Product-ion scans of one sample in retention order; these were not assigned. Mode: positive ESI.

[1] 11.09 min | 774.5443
731.499 100
774.543 99
163.985 60
732.505 51
633.522 36
772.575 24
120.937 23
307.287 20
771.610 19
463.216 19

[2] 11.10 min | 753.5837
753.588 100
361.266 29
497.341 16
469.309 14
392.287 8
362.270 6
498.350 6
307.288 4
470.309 4
203.162 3

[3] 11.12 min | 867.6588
867.658 100
796.524 9
797.531 4
799.575 2
585.398 1
798.534 1
800.573 1
865.684 1
591.268 1
593.270 1

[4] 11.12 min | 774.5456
731.501 100
774.543 84
732.503 56
163.985 54
633.522 41
634.526 25
772.576 23
463.219 17
307.289 16
120.938 14

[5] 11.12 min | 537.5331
282.266 100
283.269 20
281.283 18
299.294 16
300.296 4
537.535 4
284.272 3

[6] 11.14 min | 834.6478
834.647 100
831.624 1

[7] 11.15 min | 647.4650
265.090 100
647.465 69
266.095 11
644.524 4
388.272 4
645.527 4

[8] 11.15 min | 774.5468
731.502 100
774.545 89
732.504 58
163.985 50
772.576 47
633.517 39
120.939 28
463.219 27
771.604 22
634.524 22

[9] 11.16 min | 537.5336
282.266 100
299.293 22
281.281 18
283.270 18
300.300 4
264.255 3

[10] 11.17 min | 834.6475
834.647 100
831.647 1

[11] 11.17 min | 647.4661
265.090 100
647.465 62
644.527 18
266.090 17
645.508 13
388.267 7
643.972 7
392.283 6
644.594 5
84.995 5

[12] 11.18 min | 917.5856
551.263 100
917.585 78
552.267 57
639.284 44
640.285 24
553.273 18
607.255 13
830.578 9
914.669 9
638.275 7

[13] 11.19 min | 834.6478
834.647 100
831.622 1

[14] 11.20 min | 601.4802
601.481 100
599.509 4
598.484 3
598.525 2
179.120 1
282.267 1
377.297 1
349.192 1
376.179 1
181.064 1

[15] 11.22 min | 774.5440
774.543 100
731.501 90
163.986 54
633.524 51
732.503 41
772.577 39
307.290 29
463.216 21
634.522 21
120.939 17

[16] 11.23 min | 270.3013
270.301 100
186.201 26
226.235 9
102.098 2
268.250 2
254.229 2
187.204 2
184.184 2
204.041 2
133.075 2

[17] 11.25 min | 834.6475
834.648 100
831.631 3
832.649 1
831.112 1
226.931 1
831.569 1
357.196 1
707.495 1
766.568 1
701.556 1

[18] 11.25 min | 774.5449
774.547 100
731.501 92
163.985 79
732.508 53
772.575 40
120.938 40
633.523 36
463.219 29
307.288 22
634.527 14

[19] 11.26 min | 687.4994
279.106 100
685.437 96
687.497 93
280.109 15
293.122 9
685.548 5
684.605 3
684.481 3
97.070 2
84.997 2

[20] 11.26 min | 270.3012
270.302 100
186.201 30
226.234 14
254.230 3
184.182 3
187.208 3
227.240 3
83.052 3
105.040 2
169.082 2

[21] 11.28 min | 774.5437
774.547 100
731.499 95
163.985 72
732.504 54
633.526 44
772.575 35
120.939 33
463.219 27
104.078 21
611.542 18

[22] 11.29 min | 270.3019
270.302 100
186.200 28
226.236 9
83.052 5
227.238 3
187.204 2
102.097 2
114.100 2
133.074 2
216.990 2

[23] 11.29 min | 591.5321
591.532 100
588.537 71
589.528 39
335.281 35
589.460 20
589.437 20
337.262 13
310.297 10
332.257 9
588.452 7

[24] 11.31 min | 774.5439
731.499 100
774.545 93
163.985 58
633.523 46
732.507 44
772.573 36
120.938 21
611.545 20
145.973 19
634.523 19

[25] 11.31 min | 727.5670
727.567 100
319.177 52
685.438 17
320.180 9
686.443 7
725.586 5
724.589 3
104.077 3
687.442 3
321.186 2

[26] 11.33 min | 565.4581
565.457 100
309.206 12
563.446 11
307.191 6
264.255 5
135.091 5
107.056 4
133.073 4
109.072 4
145.078 4

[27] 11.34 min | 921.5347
625.222 100
919.691 85
643.232 79
626.226 42
627.220 39
644.233 33
645.231 32
921.532 31
642.226 16
628.220 12

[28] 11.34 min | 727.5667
727.566 100
319.177 73
685.436 24
320.182 13
686.436 11
349.187 7
725.576 6
724.578 5
104.076 3
196.073 3

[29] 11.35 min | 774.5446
731.498 100
774.546 95
163.985 85
732.506 48
633.519 43
772.582 42
463.219 29
120.938 26
634.526 20
307.290 19

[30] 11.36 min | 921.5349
625.222 100
643.233 43
627.220 39
626.224 38
644.236 18
645.232 15
628.225 13
921.533 12
903.526 10
642.227 9

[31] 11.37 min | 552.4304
550.627 100
205.141 15
472.365 14
336.234 11
157.078 9
171.097 6
356.379 6
147.090 6
460.363 5
459.357 5

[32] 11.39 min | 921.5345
625.222 100
626.224 42
643.232 41
627.222 39
644.232 18
645.232 16
921.533 13
903.520 11
628.221 10
642.224 9

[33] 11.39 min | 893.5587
539.239 100
540.241 37
893.560 29
615.256 19
616.260 10
541.242 6
583.238 3
538.226 2

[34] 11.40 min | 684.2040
359.019 100
355.060 66
429.084 64
239.079 44
341.007 42
225.026 32
221.066 32
360.019 31
284.997 30
167.034 26

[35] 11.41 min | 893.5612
539.240 100
540.242 40
893.558 29
615.258 22
616.259 8
541.249 7
583.228 3
614.254 2

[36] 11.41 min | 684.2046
359.019 100
429.082 74
355.061 63
239.078 38
341.008 35
360.021 31
430.083 31
221.067 30
225.025 27
149.021 27

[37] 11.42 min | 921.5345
625.221 100
621.273 43
643.231 37
622.272 35
626.223 34
627.217 29
639.285 27
900.576 21
644.234 21
918.582 20

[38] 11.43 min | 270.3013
270.302 100
186.200 33
226.233 16
187.204 6
102.097 3
184.185 3
128.113 2

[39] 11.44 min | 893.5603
539.240 100
540.242 37
893.560 26
615.258 20
616.261 8
541.249 6
614.249 3
583.230 2

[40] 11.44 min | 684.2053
359.019 100
429.082 72
355.061 67
239.079 42
225.026 36
360.021 34
299.050 33
341.009 28
221.067 27
356.061 26

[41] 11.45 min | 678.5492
678.549 100
422.300 29
614.548 27
615.551 12
358.299 12
423.304 9
359.304 3
331.251 2
616.558 2
360.314 2

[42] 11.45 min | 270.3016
270.301 100
186.202 40
226.235 10
187.204 8
102.099 5
227.239 5
184.188 3
107.055 2
103.100 2
268.250 2

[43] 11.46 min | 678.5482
678.548 100
422.300 38
614.548 30
358.300 14
615.553 13
423.304 10
359.303 4
616.554 3
360.312 3
424.301 3

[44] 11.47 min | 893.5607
539.240 100
540.243 34
893.560 31
615.258 22
616.260 10
541.247 7
583.233 3
614.250 3

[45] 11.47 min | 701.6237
336.316 100
400.317 77
108.018 30
337.320 23
401.321 21
382.304 8
402.316 5
338.321 5
383.312 3
699.590 2

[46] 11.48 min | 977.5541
681.238 100
699.251 72
682.242 39
700.257 23
649.206 16
977.545 12
701.249 12
683.240 11
650.215 9
607.252 7

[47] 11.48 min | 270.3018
270.301 100
186.201 27
226.237 9
254.232 8
227.236 4
184.185 4
187.204 3
199.132 2
256.246 2
83.054 2

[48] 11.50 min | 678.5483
678.548 100
422.301 34
614.549 31
358.300 14
615.551 13
423.304 10
359.303 4
424.302 3
616.554 3
136.047 2

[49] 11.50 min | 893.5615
539.240 100
540.243 38
893.561 29
615.258 23
616.260 9
541.247 8
614.252 3
583.233 3

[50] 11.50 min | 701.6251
336.316 100
400.318 70
108.018 32
337.320 22
401.321 22
402.320 6
382.308 6
338.323 2
318.303 2

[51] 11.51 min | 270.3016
270.301 100
186.201 48
226.236 20
184.184 6
102.096 5
268.253 4
227.242 3
114.100 3
156.151 3
142.136 3

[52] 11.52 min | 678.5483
678.548 100
422.301 34
614.548 30
358.299 14
615.552 13
423.304 9
359.303 3
616.555 2
424.301 2
360.316 2

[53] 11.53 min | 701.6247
336.316 100
400.317 66
108.018 29
337.320 22
401.320 17
402.318 7
382.304 7
383.310 2
656.572 2

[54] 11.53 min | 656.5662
336.315 100
337.319 23
108.018 21
654.559 20
400.317 18
653.561 10
401.320 9
289.165 9
515.352 5
338.320 3

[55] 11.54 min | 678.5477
678.547 100
422.300 39
614.548 29
358.300 16
615.550 15
423.303 11
359.303 4
616.553 3
424.302 3
360.315 2

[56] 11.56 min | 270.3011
270.301 100
186.201 38
226.234 12
227.241 5
187.206 4
184.184 4
102.100 3
268.243 3
69.035 2
128.117 2

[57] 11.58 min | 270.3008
270.302 100
186.201 36
226.236 11
102.098 5
184.185 5
187.203 5
85.067 4
119.056 3
81.038 3
268.248 3

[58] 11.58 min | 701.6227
336.315 100
400.316 70
337.317 19
108.019 17
401.320 16
321.159 8
382.301 8
383.358 7
699.560 7
409.379 5

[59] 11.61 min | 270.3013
270.301 100
186.202 38
226.236 14
187.205 6
102.096 5
204.045 4
184.184 3
83.053 3
142.132 2
212.096 2

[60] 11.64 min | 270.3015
270.301 100
186.200 30
226.236 13
227.237 4
83.055 3
102.096 2
230.122 2
268.250 2
184.191 2
187.201 2

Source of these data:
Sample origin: Sarcophyton glaucum
MS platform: maXis
Material: soft coral crude extract
Strain: S. glaucum clade F
Setting: KB Channel
Latitude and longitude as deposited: 7.31 N, 134.52 E
Extract: dichloromethane-methanol (1:1)
Method: C18 reverse phase, ESI positive, maXis
Title: Sarcophyton coral samples from Palau
